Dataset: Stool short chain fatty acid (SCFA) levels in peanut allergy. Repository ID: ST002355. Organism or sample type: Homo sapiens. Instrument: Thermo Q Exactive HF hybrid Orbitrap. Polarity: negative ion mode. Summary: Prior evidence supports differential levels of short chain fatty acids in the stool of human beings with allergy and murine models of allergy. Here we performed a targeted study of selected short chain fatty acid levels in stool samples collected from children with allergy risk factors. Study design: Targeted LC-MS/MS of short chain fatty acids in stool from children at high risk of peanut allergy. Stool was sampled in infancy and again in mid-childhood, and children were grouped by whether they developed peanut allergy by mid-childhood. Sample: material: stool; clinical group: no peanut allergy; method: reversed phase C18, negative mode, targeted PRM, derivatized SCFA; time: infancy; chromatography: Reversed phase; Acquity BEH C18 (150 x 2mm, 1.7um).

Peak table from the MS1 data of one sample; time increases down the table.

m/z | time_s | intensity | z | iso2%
308.0527 | 397 | 3.9e3 | - | -
274.0602 | 397 | 3.8e3 | - | -
451.1087 | 397 | 6.8e3 | - | -
334.9742 | 397 | 5.6e3 | - | -
216.0128 | 397 | 3.6e3 | - | -
166.9259 | 397 | 7.7e3 | - | -
236.7587 | 397 | 3.8e3 | - | -
274.9603 | 398 | 3.7e3 | - | -
337.1156 | 398 | 1.6e4 | - | -
159.8685 | 398 | 4.0e3 | - | -
171.0192 | 398 | 3.7e3 | - | -
168.9802 | 398 | 3.7e3 | - | -
430.0869 | 398 | 9.5e3 | - | -
257.1030 | 398 | 7.6e3 | - | -
396.0509 | 398 | 5.3e3 | - | -
235.9921 | 398 | 5.3e3 | - | -
406.0506 | 398 | 4.5e3 | - | -
248.8905 | 398 | 3.8e3 | - | -
321.9116 | 398 | 3.7e3 | - | -
316.0939 | 399 | 1.0e4 | - | -
362.0997 | 399 | 9.6e3 | - | -
176.8834 | 399 | 4.3e3 | - | -
243.1236 | 400 | 6.9e3 | - | -
162.9816 | 400 | 3.7e3 | - | -
309.9634 | 400 | 1.2e4 | - | -
211.0459 | 400 | 7.8e3 | - | -
366.0919 | 400 | 4.0e3 | - | -
276.9221 | 400 | 4.0e3 | - | -
197.0811 | 400 | 3.8e3 | - | -
204.9662 | 400 | 3.7e3 | - | -
302.0783 | 401 | 7.6e3 | - | -
390.8921 | 401 | 3.6e3 | - | -
252.0988 | 401 | 8.8e3 | - | -
157.8715 | 401 | 7.9e3 | - | -
256.9206 | 401 | 3.8e3 | - | -
432.2365 | 401 | 2.2e4 | 1 | -
449.2269 | 401 | 6.3e3 | - | -
422.2080 | 401 | 6.2e3 | - | -
499.2163 | 401 | 4.3e3 | - | -
386.2313 | 402 | 1.5e4 | - | -
191.9305 | 402 | 4.3e3 | - | -
298.9420 | 402 | 3.9e3 | - | -
348.0450 | 402 | 2.0e4 | - | -
270.0288 | 402 | 7.4e3 | - | -
314.8739 | 402 | 3.9e3 | - | -
297.0477 | 402 | 3.6e3 | - | -
248.8908 | 403 | 4.0e3 | - | -
235.0491 | 403 | 5.9e3 | - | -
354.8957 | 403 | 3.9e3 | - | -
284.9247 | 403 | 4.7e3 | - | -
238.0467 | 403 | 1.1e4 | - | -
157.8712 | 403 | 6.0e3 | - | -
287.9127 | 403 | 3.7e3 | - | -
210.9494 | 403 | 3.6e3 | - | -
390.8744 | 404 | 3.9e3 | - | -
327.8593 | 404 | 3.7e3 | - | -
199.0970 | 404 | 8.2e3 | - | -
180.9289 | 404 | 6.2e3 | - | -
249.0306 | 404 | 5.1e3 | - | -
364.1564 | 404 | 5.1e3 | - | -
340.8862 | 404 | 4.4e3 | - | -
196.8942 | 404 | 3.7e3 | - | -
240.9026 | 404 | 3.7e3 | - | -
478.1491 | 404 | 1.1e4 | - | -
320.0889 | 404 | 7.1e3 | - | -
163.8965 | 404 | 6.5e3 | - | -
159.8859 | 404 | 4.4e3 | - | -
226.8993 | 404 | 4.4e3 | - | -
255.8220 | 404 | 3.7e3 | - | -
193.9261 | 405 | 5.2e3 | - | -
237.9073 | 405 | 3.9e3 | - | -
174.9965 | 405 | 7.1e3 | - | -
288.9532 | 405 | 5.5e3 | - | -
171.8311 | 405 | 4.1e3 | - | -
359.8526 | 405 | 3.7e3 | - | -
225.0615 | 405 | 4.0e3 | - | -
226.9004 | 405 | 4.0e3 | - | -
273.0440 | 406 | 1.5e4 | - | -
268.9071 | 406 | 3.8e3 | - | -
264.0627 | 406 | 1.6e4 | - | -
378.0556 | 406 | 6.4e3 | - | -
310.0681 | 406 | 6.0e3 | - | -
180.9293 | 406 | 5.3e3 | - | -
174.9153 | 406 | 5.0e3 | - | -
244.1541 | 406 | 3.6e3 | - | -
258.0384 | 407 | 4.6e3 | - | -
157.8715 | 407 | 8.0e3 | - | -
240.9027 | 407 | 3.9e3 | - | -
342.8248 | 407 | 3.7e3 | - | -
193.0500 | 407 | 3.7e3 | - | -
322.8931 | 407 | 3.6e3 | - | -
269.1032 | 408 | 3.9e3 | - | -
261.8924 | 408 | 3.7e3 | - | -
218.9340 | 408 | 3.6e3 | - | -
436.8772 | 408 | 6.3e3 | - | -
385.8679 | 408 | 4.1e3 | - | -
319.1048 | 408 | 4.1e3 | - | -
172.9289 | 408 | 3.7e3 | - | -
171.8312 | 408 | 3.7e3 | - | -
168.9802 | 408 | 3.8e3 | - | -
216.0128 | 409 | 4.7e3 | - | -
171.0192 | 409 | 4.0e3 | - | -
235.8610 | 409 | 9.3e3 | - | -
355.8935 | 409 | 3.7e3 | - | -
280.8984 | 409 | 3.6e3 | - | -
304.9176 | 410 | 7.3e3 | - | -
348.9535 | 410 | 6.7e3 | - | -
168.9230 | 410 | 3.7e3 | - | -
196.9213 | 410 | 8.7e3 | - | -
387.1147 | 410 | 4.3e3 | - | -
402.8989 | 410 | 4.0e3 | - | -
366.0555 | 410 | 1.2e4 | - | -
165.0297 | 410 | 1.0e4 | - | -
187.9338 | 410 | 4.5e3 | - | -
325.1844 | 411 | 8.8e3 | - | -
297.1530 | 411 | 7.7e3 | - | -
189.9205 | 411 | 4.8e3 | - | -
354.8959 | 411 | 3.7e3 | - | -
259.1187 | 411 | 3.6e3 | - | -
264.9093 | 411 | 3.6e3 | - | -
320.0500 | 411 | 1.4e4 | - | -
157.8714 | 411 | 8.9e3 | - | -
181.0156 | 411 | 6.3e3 | - | -
159.1017 | 411 | 5.8e3 | - | -
283.9292 | 411 | 4.4e3 | - | -
392.8465 | 411 | 3.8e3 | - | -
201.1127 | 411 | 3.6e3 | - | -
365.8491 | 412 | 4.3e3 | - | -
314.8739 | 412 | 4.1e3 | - | -
316.8874 | 412 | 4.0e3 | - | -
185.0061 | 412 | 6.0e3 | - | -
359.8527 | 412 | 4.0e3 | - | -
278.0783 | 412 | 1.5e4 | - | -
462.8792 | 412 | 5.4e3 | - | -
210.9832 | 412 | 5.3e3 | - | -
296.8903 | 413 | 8.5e3 | - | -
249.1504 | 413 | 6.6e3 | - | -
159.9809 | 413 | 6.5e3 | - | -
180.8121 | 413 | 6.2e3 | - | -
174.8864 | 413 | 1.4e4 | - | -
335.8964 | 413 | 9.5e3 | - | -
236.7586 | 413 | 9.4e3 | - | -
180.9299 | 413 | 7.4e3 | - | -
296.0888 | 413 | 1.7e4 | - | -
224.9210 | 414 | 1.1e4 | - | -
250.9647 | 414 | 1.0e4 | - | -
174.9143 | 414 | 1.0e4 | - | -
337.9692 | 414 | 1.5e4 | - | -
484.1227 | 414 | 1.2e4 | - | -
372.9020 | 414 | 1.1e4 | - | -
235.8616 | 414 | 1.0e4 | - | -
246.9362 | 414 | 9.0e3 | - | -
153.0518 | 414 | 2.0e4 | - | -
258.1033 | 414 | 1.6e4 | - | -
169.0912 | 414 | 1.3e4 | - | -
301.1202 | 415 | 2.1e4 | - | -
229.1078 | 415 | 1.6e4 | - | -
415.9853 | 415 | 1.6e4 | - | -
213.5318 | 415 | 1.5e4 | - | -
288.6196 | 415 | 1.4e4 | - | -
227.9665 | 415 | 1.4e4 | - | -
442.8942 | 415 | 1.4e4 | - | -
329.1516 | 415 | 1.4e4 | - | -
196.9755 | 415 | 1.1e4 | - | -
482.1277 | 415 | 2.1e4 | - | -
230.7659 | 415 | 2.1e4 | - | -
488.1297 | 415 | 2.0e4 | - | -
345.1827 | 415 | 1.9e4 | - | -
354.0324 | 415 | 1.8e4 | - | -
275.0937 | 415 | 1.8e4 | - | -
383.0170 | 415 | 1.5e4 | - | -
163.9405 | 415 | 1.1e4 | - | -
181.9369 | 415 | 9.8e3 | - | -
289.1204 | 415 | 2.3e4 | - | -
305.0006 | 415 | 2.2e4 | - | -
234.7611 | 415 | 2.1e4 | - | -
322.0218 | 415 | 2.1e4 | - | -
323.0297 | 415 | 1.8e4 | - | -
282.9497 | 415 | 1.5e4 | - | -
313.0291 | 415 | 1.5e4 | - | -
292.9089 | 415 | 1.0e4 | - | -
304.1445 | 415 | 1.0e4 | - | -
197.1087 | 416 | 1.7e4 | - | -
317.9513 | 416 | 1.4e4 | - | -
209.0787 | 416 | 1.3e4 | - | -
490.1279 | 416 | 1.2e4 | - | -
349.9948 | 416 | 1.2e4 | - | -
408.0091 | 416 | 1.1e4 | - | -
162.0187 | 416 | 1.5e4 | - | -
356.0314 | 416 | 1.4e4 | - | -
308.9885 | 416 | 9.9e3 | - | -
211.0914 | 416 | 2.0e4 | - | -
424.0189 | 416 | 1.5e4 | - | -
322.9138 | 416 | 1.1e4 | - | -
356.0737 | 417 | 1.8e4 | - | -
227.9665 | 417 | 1.1e4 | - | -
190.8877 | 417 | 1.1e4 | - | -
224.9988 | 417 | 1.7e4 | - | -
234.9116 | 417 | 1.5e4 | - | -
248.9187 | 417 | 1.4e4 | - | -
307.8906 | 417 | 1.4e4 | - | -
372.9017 | 417 | 1.3e4 | - | -
329.1429 | 417 | 1.1e4 | - | -
200.9190 | 417 | 9.3e3 | - | -
458.1611 | 417 | 9.2e3 | - | -
297.0802 | 417 | 8.1e3 | - | -
156.0656 | 417 | 9.5e3 | - | -
216.9368 | 417 | 8.6e3 | - | -
228.0957 | 417 | 8.3e3 | - | -
308.9587 | 417 | 7.2e3 | - | -
307.9692 | 417 | 7.2e3 | - | -
327.2045 | 417 | 6.1e3 | - | -
276.0601 | 418 | 2.0e4 | - | -
273.9184 | 418 | 1.2e4 | - | -
288.6196 | 418 | 1.2e4 | - | -
172.0971 | 418 | 1.1e4 | - | -
157.8712 | 418 | 1.1e4 | - | -
265.0307 | 418 | 9.8e3 | - | -
196.9756 | 418 | 7.9e3 | - | -
298.8874 | 418 | 7.3e3 | - | -
183.0268 | 418 | 6.8e3 | - | -
363.8695 | 418 | 6.4e3 | - | -
196.9464 | 418 | 1.8e4 | - | -
333.8985 | 418 | 1.7e4 | - | -
170.9846 | 418 | 1.0e4 | - | -
401.9256 | 418 | 1.0e4 | - | -
176.9223 | 418 | 9.1e3 | - | -
221.9025 | 418 | 7.7e3 | - | -
188.1003 | 418 | 6.6e3 | - | -
181.9369 | 418 | 6.5e3 | - | -
292.9868 | 418 | 6.4e3 | - | -
314.9928 | 418 | 5.3e3 | - | -
352.9953 | 418 | 1.6e4 | - | -
188.8869 | 418 | 8.7e3 | - | -
305.9714 | 418 | 8.1e3 | - | -
166.9260 | 418 | 6.9e3 | - | -
175.9679 | 418 | 6.8e3 | - | -
376.9039 | 418 | 8.6e3 | - | -
398.8866 | 418 | 7.2e3 | - | -
218.3207 | 418 | 5.8e3 | - | -
180.9289 | 418 | 5.8e3 | - | -
244.8880 | 418 | 5.0e3 | - | -
390.8919 | 418 | 5.0e3 | - | -
161.8932 | 418 | 4.9e3 | - | -
218.9700 | 419 | 5.4e3 | - | -
390.9017 | 419 | 4.9e3 | - | -
184.8891 | 419 | 4.9e3 | - | -
162.9815 | 419 | 4.2e3 | - | -
160.8918 | 419 | 1.0e4 | - | -
246.9650 | 419 | 1.0e4 | - | -
307.8561 | 419 | 6.4e3 | - | -
343.8937 | 419 | 4.4e3 | - | -
279.9547 | 419 | 1.2e4 | - | -
224.9211 | 419 | 1.1e4 | - | -
222.9154 | 419 | 8.7e3 | - | -
156.9244 | 419 | 7.9e3 | - | -
187.8882 | 419 | 7.2e3 | - | -
322.8869 | 419 | 7.2e3 | - | -
154.9896 | 419 | 6.9e3 | - | -
181.0156 | 419 | 6.1e3 | - | -
340.8862 | 419 | 4.8e3 | - | -
199.9392 | 419 | 4.6e3 | - | -
332.9321 | 419 | 4.5e3 | - | -
433.8713 | 420 | 9.8e3 | - | -
297.9006 | 420 | 9.6e3 | - | -
222.9107 | 420 | 9.2e3 | - | -
246.9363 | 420 | 8.6e3 | - | -
417.9253 | 420 | 8.4e3 | - | -
370.8865 | 420 | 7.6e3 | - | -
187.9412 | 420 | 7.6e3 | - | -
294.9853 | 420 | 4.8e3 | - | -
212.0198 | 420 | 4.6e3 | - | -
295.8818 | 420 | 4.1e3 | - | -
239.1286 | 420 | 3.7e3 | - | -
235.9901 | 420 | 1.0e4 | - | -
320.9037 | 420 | 7.0e3 | - | -
231.0873 | 420 | 5.7e3 | - | -
166.9425 | 420 | 5.2e3 | - | -
265.8900 | 420 | 1.3e4 | - | -
379.9221 | 420 | 4.2e3 | - | -
301.9183 | 420 | 1.4e4 | - | -
242.8744 | 421 | 4.9e3 | - | -
182.8960 | 421 | 4.0e3 | - | -
169.0498 | 421 | 3.7e3 | - | -
165.0184 | 421 | 9.9e3 | - | -
375.8440 | 421 | 5.0e3 | - | -
271.1189 | 421 | 4.3e3 | - | -
228.9633 | 421 | 9.3e3 | - | -
159.8930 | 421 | 7.1e3 | - | -
180.9228 | 421 | 5.4e3 | - | -
261.8925 | 421 | 4.0e3 | - | -
219.9497 | 421 | 3.7e3 | - | -
248.9094 | 421 | 3.7e3 | - | -
154.0136 | 421 | 3.6e3 | - | -
309.8796 | 422 | 9.7e3 | - | -
180.9292 | 422 | 5.6e3 | - | -
157.8714 | 422 | 9.1e3 | - | -
235.8633 | 422 | 6.3e3 | - | -
314.8509 | 422 | 5.1e3 | - | -
174.9154 | 422 | 4.8e3 | - | -
159.8859 | 422 | 4.3e3 | - | -
226.8996 | 422 | 3.8e3 | - | -
213.0554 | 422 | 1.7e4 | - | -
285.0803 | 422 | 6.2e3 | - | -
192.0660 | 422 | 3.9e3 | - | -
163.0392 | 422 | 3.8e3 | - | -
377.8672 | 422 | 3.6e3 | - | -
200.9326 | 423 | 9.5e3 | - | -
275.9062 | 423 | 7.6e3 | - | -
284.9247 | 423 | 5.0e3 | - | -
267.8870 | 423 | 5.0e3 | - | -
242.8747 | 423 | 4.4e3 | - | -
389.8916 | 423 | 3.8e3 | - | -
341.9057 | 423 | 3.7e3 | - | -
240.9107 | 423 | 8.4e3 | - | -
180.8123 | 423 | 4.0e3 | - | -
354.8958 | 423 | 4.7e3 | - | -
192.8898 | 423 | 4.5e3 | - | -
335.1000 | 424 | 6.3e3 | - | -
437.8487 | 424 | 4.6e3 | - | -
226.9005 | 424 | 4.0e3 | - | -
286.9699 | 424 | 4.4e3 | - | -
173.1176 | 424 | 3.9e3 | - | -
204.9364 | 424 | 3.7e3 | - | -
294.0734 | 424 | 1.1e4 | - | -
215.0921 | 425 | 3.9e3 | - | -
408.0663 | 425 | 2.0e4 | - | -
341.0892 | 425 | 5.5e3 | - | -
224.9128 | 425 | 3.7e3 | - | -
201.1128 | 425 | 3.6e3 | - | -
239.1287 | 425 | 3.9e3 | - | -
157.0861 | 425 | 3.8e3 | - | -
195.0599 | 426 | 5.1e3 | - | -
184.8953 | 426 | 4.2e3 | - | -
316.8874 | 426 | 3.7e3 | - | -
198.0788 | 426 | 8.0e3 | - | -
384.0816 | 426 | 4.9e3 | - | -
352.0707 | 426 | 3.8e3 | - | -
269.1033 | 426 | 3.6e3 | - | -
430.0868 | 426 | 1.2e4 | - | -
351.9009 | 427 | 5.7e3 | - | -
219.9497 | 427 | 5.2e3 | - | -
296.6170 | 427 | 4.0e3 | - | -
227.0381 | 427 | 3.7e3 | - | -
393.8497 | 427 | 3.6e3 | - | -
241.0387 | 427 | 5.2e3 | - | -
242.8746 | 427 | 4.5e3 | - | -
489.8712 | 427 | 4.3e3 | - | -
223.0281 | 427 | 3.9e3 | - | -
287.0445 | 428 | 1.1e4 | - | -
190.9467 | 428 | 3.7e3 | - | -
171.8311 | 428 | 4.6e3 | - | -
168.9802 | 428 | 4.3e3 | - | -
395.9615 | 428 | 4.1e3 | - | -
179.0343 | 428 | 4.5e3 | - | -
247.9236 | 429 | 1.5e4 | - | -
286.9082 | 429 | 1.2e4 | - | -
282.1097 | 429 | 4.2e3 | - | -
323.9006 | 429 | 5.7e3 | - | -
237.9074 | 429 | 4.0e3 | - | -
198.9660 | 429 | 4.0e3 | - | -
362.1474 | 429 | 4.0e3 | - | -
300.9191 | 429 | 3.9e3 | - | -
322.8932 | 429 | 3.8e3 | - | -
311.8336 | 429 | 3.7e3 | - | -
157.8714 | 429 | 7.1e3 | - | -
196.8847 | 429 | 4.9e3 | - | -
207.9756 | 429 | 4.1e3 | - | -
222.9833 | 429 | 3.9e3 | - | -
289.8856 | 429 | 3.9e3 | - | -
191.9303 | 430 | 4.2e3 | - | -
173.1176 | 430 | 3.8e3 | - | -
174.9963 | 430 | 7.0e3 | - | -
377.8439 | 430 | 3.8e3 | - | -
183.9125 | 431 | 4.6e3 | - | -
259.1188 | 431 | 3.6e3 | - | -
172.9364 | 431 | 3.6e3 | - | -
390.9017 | 431 | 3.6e3 | - | -
235.9902 | 431 | 9.4e3 | - | -
157.8711 | 431 | 6.2e3 | - | -
261.8925 | 431 | 4.7e3 | - | -
298.0682 | 431 | 4.2e3 | - | -
181.0156 | 431 | 5.4e3 | - | -
385.8738 | 431 | 4.0e3 | - | -
325.9012 | 432 | 1.1e4 | - | -
154.9729 | 432 | 1.1e4 | - | -
196.9434 | 432 | 3.8e3 | - | -
361.8724 | 432 | 1.5e4 | - | -
196.9464 | 432 | 1.4e4 | - | -
157.8715 | 432 | 6.4e3 | - | -
311.8336 | 432 | 4.3e3 | - | -
235.8615 | 432 | 9.0e3 | - | -
356.8307 | 432 | 8.3e3 | - | -
265.8510 | 432 | 7.7e3 | - | -
218.9340 | 432 | 4.0e3 | - | -
284.9247 | 432 | 3.8e3 | - | -
444.8913 | 433 | 4.4e3 | - | -
215.0921 | 433 | 3.6e3 | - | -
352.0764 | 433 | 6.8e3 | - | -
265.9107 | 433 | 2.3e4 | - | -
